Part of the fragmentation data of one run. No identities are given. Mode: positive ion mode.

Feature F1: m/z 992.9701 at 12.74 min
mz,intensity
364.369,3
366.367,4
381.388,4
383.404,4
647.643,57
929.859,3
929.905,11
947.915,100

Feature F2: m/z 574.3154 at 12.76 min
mz,intensity
73.035,17
85.101,4
100.113,48
147.082,6
247.206,15
291.227,74
529.363,100
574.323,69

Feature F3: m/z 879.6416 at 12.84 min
mz,intensity
116.968,6
195.036,100
386.332,5
401.357,6
667.598,20
667.631,3
685.621,19
723.609,3
781.488,2
879.653,81

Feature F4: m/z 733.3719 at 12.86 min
mz,intensity
105.071,6
145.106,4
384.332,20
385.329,22
386.337,7
401.337,5
401.357,23
402.354,27
403.345,4
405.372,11
413.197,3
561.502,8
653.508,4
665.595,11
666.596,100
668.628,8
669.612,5
669.631,7
670.614,35
670.651,10
680.604,10
684.596,5
684.626,15
688.633,13
688.656,4
702.629,55
717.345,3
733.371,3

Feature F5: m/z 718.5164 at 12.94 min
mz,intensity
355.299,6
367.300,2
384.326,43
401.352,34
665.596,100
683.606,21
701.618,47

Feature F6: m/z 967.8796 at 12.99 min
mz,intensity
384.326,24
401.353,27
665.597,100
667.615,6
683.606,13
949.862,20
967.878,93

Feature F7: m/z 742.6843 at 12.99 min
mz,intensity
74.097,24
353.140,10
382.405,11
384.329,43
401.352,82
403.361,22
647.615,21
647.651,100
665.583,18
665.608,98
665.640,81
667.617,14
683.593,28
683.621,11
683.642,21
683.679,71
742.673,30

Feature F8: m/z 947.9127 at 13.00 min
mz,intensity
381.385,15
383.398,7
645.593,4
645.631,71
647.645,76
647.684,20
929.911,47
947.912,100

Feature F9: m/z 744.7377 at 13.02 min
mz,intensity
105.071,3
355.299,3
384.324,24
386.340,37
401.352,19
403.368,18
663.576,3
667.610,100
681.596,3
685.625,38
699.594,4
699.669,3

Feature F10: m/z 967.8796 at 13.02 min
mz,intensity
384.326,22
401.352,27
665.597,100
667.614,7
683.602,14
949.861,16
967.874,90

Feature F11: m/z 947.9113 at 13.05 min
mz,intensity
364.351,2
381.387,6
645.624,78
647.649,5
663.642,16
929.891,14
947.910,100

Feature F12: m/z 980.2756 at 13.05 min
mz,intensity
147.066,2
207.031,3
221.086,6
267.004,2
281.051,18
295.101,2
295.122,1
299.070,1
326.967,1
341.017,10
355.071,20
369.121,1
369.131,2
381.378,2
381.391,1
400.998,1
415.031,6
429.091,20
489.058,1
503.111,15
645.629,10
947.955,3
963.276,2
980.271,100

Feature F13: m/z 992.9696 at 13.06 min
mz,intensity
364.362,3
381.386,11
381.412,2
386.338,3
645.625,71
663.624,9
663.648,7
697.658,2
929.895,15
947.909,100
947.969,9
948.876,4

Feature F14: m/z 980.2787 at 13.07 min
mz,intensity
73.049,1
147.066,3
207.032,2
221.084,8
267.000,1
281.051,21
295.103,3
326.962,1
341.019,9
355.067,19
369.125,2
400.988,1
415.036,6
429.089,24
430.092,1
475.011,1
503.106,17
963.221,1
963.266,2
980.273,100

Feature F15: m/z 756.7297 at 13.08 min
mz,intensity
60.083,3
74.099,3
105.071,5
358.306,4
384.329,8
386.340,31
403.364,21
414.371,36
429.387,3
431.392,3
431.408,6
639.574,8
647.629,7
657.610,13
665.641,4
683.637,4
683.668,11
693.630,5
697.662,100
756.723,85

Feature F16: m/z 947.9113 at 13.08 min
mz,intensity
364.353,2
381.384,7
645.624,62
647.638,4
663.641,12
929.875,4
929.903,4
929.941,3
947.908,100

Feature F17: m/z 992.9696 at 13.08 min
mz,intensity
381.380,9
645.623,46
647.630,5
647.664,3
663.634,6
929.883,5
929.908,4
947.896,100
947.978,2

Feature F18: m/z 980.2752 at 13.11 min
mz,intensity
73.049,1
147.065,2
207.032,3
221.085,9
266.998,1
281.050,18
295.102,3
299.061,1
326.968,1
341.019,10
355.069,19
369.126,2
400.986,2
415.038,4
429.087,27
489.053,1
503.106,16
563.056,1
963.199,1
963.254,1
963.907,1
980.271,100

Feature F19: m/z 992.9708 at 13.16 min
mz,intensity
364.359,4
381.383,7
645.630,45
646.630,4
647.627,8
647.655,6
663.640,15
723.630,3
929.868,4
929.896,5
929.921,4
947.900,100
947.951,18

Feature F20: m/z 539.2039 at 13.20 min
mz,intensity
73.049,6
147.066,5
148.068,6
195.036,5
221.087,2
222.084,4
224.082,2
268.011,2
281.046,8
281.060,4
282.051,21
283.046,13
284.049,22
327.968,4
328.961,4
329.959,3
329.977,3
342.017,3
343.007,2
344.026,3
353.130,3
396.202,3
417.050,2
418.040,8
506.100,10
522.135,5
522.157,2
539.207,100

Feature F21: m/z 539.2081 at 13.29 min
mz,intensity
73.048,3
147.063,5
147.073,4
148.068,3
149.064,6
195.034,7
207.032,3
224.065,2
224.081,5
265.016,6
281.048,13
282.054,29
283.053,22
284.047,15
284.061,5
327.961,5
328.973,3
329.962,11
341.015,4
342.010,4
343.014,4
344.005,4
418.027,9
418.043,5
506.104,13
522.119,3
522.140,12
539.212,100

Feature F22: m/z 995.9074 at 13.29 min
mz,intensity
384.327,18
401.349,9
401.360,12
403.373,2
414.369,16
414.387,3
431.406,17
695.646,100
695.707,3
723.633,2
977.894,12
977.927,9
995.912,94

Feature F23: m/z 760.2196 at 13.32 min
mz,intensity
355.301,3
384.326,34
401.354,30
665.596,100
683.603,24
701.616,57
760.221,4

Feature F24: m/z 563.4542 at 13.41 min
mz,intensity
88.076,4
94.065,9
111.044,8
155.071,4
156.069,4
173.081,27
174.085,13
178.155,10
183.106,3
265.252,4
276.233,91
282.275,5
282.287,8
297.203,4
318.279,59
339.233,4
339.257,8
342.332,10
345.150,4
346.172,12
360.326,100
381.290,23
546.257,100
561.523,4

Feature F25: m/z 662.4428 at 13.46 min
mz,intensity
89.059,3
177.117,8
291.229,17
353.136,15
662.451,100

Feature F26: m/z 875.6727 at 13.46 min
mz,intensity
116.970,3
134.987,3
195.034,21
381.403,4
438.109,3
645.623,54
645.649,29
663.625,45
681.646,100
681.692,11
739.627,4
875.673,29

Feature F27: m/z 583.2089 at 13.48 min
mz,intensity
116.969,12
163.080,4
195.035,61
335.133,4
353.133,17
354.144,13
371.052,4
413.187,9
413.198,33
498.196,100
498.218,10
515.211,23
583.206,17

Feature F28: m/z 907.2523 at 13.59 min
mz,intensity
73.049,7
173.083,3
195.043,7
221.081,13
267.004,9
267.998,2
281.054,15
282.053,9
295.101,6
341.020,33
342.024,16
355.066,41
356.068,22
356.099,8
429.080,14
429.103,20
430.085,30
430.097,7
430.109,7
603.534,8
723.563,6
723.601,12
890.401,20
907.253,100

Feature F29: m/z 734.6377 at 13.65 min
mz,intensity
173.083,7
372.325,13
384.320,20
385.338,10
386.335,8
388.345,9
399.337,11
401.338,12
401.354,20
402.346,9
417.344,18
663.567,40
663.601,9
667.602,41
675.676,6
681.589,100
681.648,6
685.582,9
685.619,16
699.587,10
699.611,16
703.617,31
703.638,11
717.327,32
717.486,16
717.615,58
718.338,19
734.641,12

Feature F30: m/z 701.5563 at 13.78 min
mz,intensity
105.070,3
131.086,2
355.298,7
367.299,3
384.325,53
401.351,40
665.594,100
683.606,21

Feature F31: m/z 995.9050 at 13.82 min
mz,intensity
384.325,21
401.354,29
665.596,100
683.600,11
693.624,5
693.643,3
695.633,9
695.664,4
950.925,2
977.900,12
995.898,99

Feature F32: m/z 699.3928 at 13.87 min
mz,intensity
105.070,4
131.088,3
221.089,4
308.311,2
347.276,4
355.289,4
370.126,2
381.389,5
382.307,18
384.325,33
395.169,3
399.335,27
400.352,5
400.371,4
401.349,25
417.341,4
417.390,7
557.240,4
620.527,2
645.630,2
646.549,3
663.580,100
664.583,7
681.546,3
681.594,48
681.635,12
681.652,4
699.401,11

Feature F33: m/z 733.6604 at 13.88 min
mz,intensity
355.304,4
367.302,4
373.186,4
384.314,15
385.327,39
386.334,6
387.359,4
401.343,3
401.362,3
402.352,28
403.368,13
604.528,4
665.577,5
666.590,100
666.622,36
668.597,3
669.601,3
669.623,8
670.611,31
670.646,8
680.586,7
684.607,43
688.628,16
702.610,49
702.635,34
716.599,5
717.319,27
717.361,3

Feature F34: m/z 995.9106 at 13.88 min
mz,intensity
384.324,10
384.344,6
401.353,21
665.570,20
665.605,51
667.597,4
683.597,8
683.652,8
695.624,7
977.847,7
977.896,10
995.919,100

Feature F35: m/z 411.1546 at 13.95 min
mz,intensity
80.052,8
80.946,1
80.953,4
81.074,2
121.067,2
217.021,23
290.252,2
353.130,25
411.151,100

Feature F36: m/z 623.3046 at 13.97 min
mz,intensity
339.336,1
361.211,1
395.179,3
623.309,100

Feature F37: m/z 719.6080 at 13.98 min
mz,intensity
355.301,3
356.303,3
384.324,15
385.330,27
401.354,10
402.355,20
665.599,2
666.600,100
684.608,22
702.621,48
719.606,29

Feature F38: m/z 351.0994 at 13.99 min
mz,intensity
101.062,2
258.869,5
351.101,100

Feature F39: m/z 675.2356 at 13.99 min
mz,intensity
105.072,1
335.116,2
353.137,1
359.311,7
376.325,1
376.348,4
385.327,7
402.355,15
639.574,3
639.597,4
640.560,9
640.574,2
640.587,15
640.599,9
640.611,4
658.493,3
658.599,21
675.235,100

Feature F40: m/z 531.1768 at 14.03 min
mz,intensity
395.182,29
531.185,100

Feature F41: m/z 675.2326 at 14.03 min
mz,intensity
335.135,2
358.308,9
359.307,6
385.329,4
402.344,4
640.583,17
640.605,5
658.598,23
675.235,100

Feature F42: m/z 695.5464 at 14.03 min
mz,intensity
523.521,7
677.672,2
695.536,100

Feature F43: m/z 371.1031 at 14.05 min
mz,intensity
55.056,6
59.062,3
71.090,19
73.048,37
74.031,2
83.050,2
89.062,18
90.061,10
93.066,15
101.057,4
105.071,8
111.042,35
116.966,4
129.054,26
133.015,12
158.088,3
165.096,7
166.103,10
195.039,21
227.134,15
228.134,4
250.965,8
250.981,16
265.017,12
266.997,100
355.084,43
371.098,39

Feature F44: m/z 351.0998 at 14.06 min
mz,intensity
96.922,14
244.826,4
351.100,100

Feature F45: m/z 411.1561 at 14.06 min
mz,intensity
80.052,4
89.056,3
121.070,2
217.013,11
332.292,5
394.329,7
411.152,100

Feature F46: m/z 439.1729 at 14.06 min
mz,intensity
80.050,25
91.056,5
94.064,6
133.067,8
163.073,7
181.086,4
276.237,28
318.282,36
354.131,15
360.323,25
439.178,100

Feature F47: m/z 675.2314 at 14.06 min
mz,intensity
89.060,1
105.071,1
123.116,1
133.087,1
355.300,2
358.309,4
359.311,6
375.314,1
376.323,2
376.342,3
384.321,2
385.328,6
396.183,2
402.353,2
617.299,1
617.320,1
640.576,29
657.569,2
658.594,17
675.232,100

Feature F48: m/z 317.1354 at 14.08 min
mz,intensity
57.071,22
71.088,37
90.975,83
299.149,100

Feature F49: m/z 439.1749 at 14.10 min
mz,intensity
80.051,24
91.047,1
107.046,4
133.066,4
134.067,4
163.084,4
181.080,2
238.132,1
276.236,25
318.275,20
354.132,3
360.320,23
371.143,4
394.332,5
397.127,1
439.171,100

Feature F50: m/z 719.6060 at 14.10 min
mz,intensity
355.303,2
356.301,2
384.325,15
385.329,22
401.355,10
402.356,17
666.600,100
684.608,21
702.622,48
719.608,43

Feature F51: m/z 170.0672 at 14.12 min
mz,intensity
66.021,11
68.984,100
84.962,4
86.994,32
96.991,2
110.010,15
129.041,3

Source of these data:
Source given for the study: unidentified soil organisms
Mass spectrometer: TripleTOF 5600
Material: soil
Method: positive mode, TripleTOF 5600
Project: Nitrogen deposition soil samples
MassIVE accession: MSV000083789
